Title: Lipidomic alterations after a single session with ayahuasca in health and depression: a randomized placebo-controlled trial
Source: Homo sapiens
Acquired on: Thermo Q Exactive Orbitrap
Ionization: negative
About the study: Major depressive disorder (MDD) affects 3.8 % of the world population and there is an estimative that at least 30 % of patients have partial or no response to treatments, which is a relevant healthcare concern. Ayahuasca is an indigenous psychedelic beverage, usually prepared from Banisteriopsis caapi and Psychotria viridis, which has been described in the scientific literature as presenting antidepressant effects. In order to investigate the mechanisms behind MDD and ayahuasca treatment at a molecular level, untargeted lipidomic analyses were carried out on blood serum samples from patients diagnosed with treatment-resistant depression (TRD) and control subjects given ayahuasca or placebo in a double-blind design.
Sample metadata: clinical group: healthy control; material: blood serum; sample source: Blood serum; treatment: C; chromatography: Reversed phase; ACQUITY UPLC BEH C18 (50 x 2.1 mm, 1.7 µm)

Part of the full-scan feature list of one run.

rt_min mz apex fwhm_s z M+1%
13.20 301.2020 2.1e5 4 - -
13.20 207.0661 2.0e5 9 - -
13.20 229.0717 2.0e5 10 - -
13.21 198.9756 4.6e5 16 - -
13.21 258.9841 3.2e5 39 - -
13.21 225.0380 2.6e5 15 - -
13.21 416.9204 2.5e5 13 - -
13.21 479.3230 2.4e5 15 - -
13.21 271.1553 2.3e5 13 - -
13.21 150.0017 1.8e5 4 - -
13.21 543.2833 1.8e5 16 - -
13.21 158.0540 1.5e5 7 - -
13.22 287.0446 4.4e5 29 - -
13.22 390.0007 4.4e5 14 - -
13.22 224.0234 3.1e5 15 - -
13.22 431.0297 2.8e5 12 - -
13.22 140.9720 2.5e5 11 - -
13.22 547.3117 2.4e5 13 - -
13.22 141.0243 2.0e5 7 - -
13.22 257.0519 2.0e5 6 - -
13.23 364.9787 3.0e5 15 - -
13.23 441.9424 2.7e5 16 - -
13.23 825.5457 2.3e5 4 - -
13.23 937.8972 2.0e5 8 - -
13.23 244.0438 1.4e5 9 - -
13.25 359.9393 3.5e5 19 - -
13.25 241.0697 2.6e5 10 - -
13.25 172.1424 2.4e5 7 - -
13.25 282.9757 2.3e5 8 - -
13.25 135.0452 1.9e5 28 - -
13.25 315.0399 1.8e5 7 - -
13.26 444.9846 3.7e5 16 - -
13.26 709.0211 2.9e5 14 - -
13.26 824.5414 2.6e5 8 - -
13.26 283.1186 2.6e5 18 - -
13.26 616.3262 2.5e5 12 - -
13.26 216.9176 2.4e5 9 - -
13.26 199.0611 2.4e5 12 - -
13.26 125.0608 2.2e5 16 - -
13.26 551.3438 1.9e5 11 - -
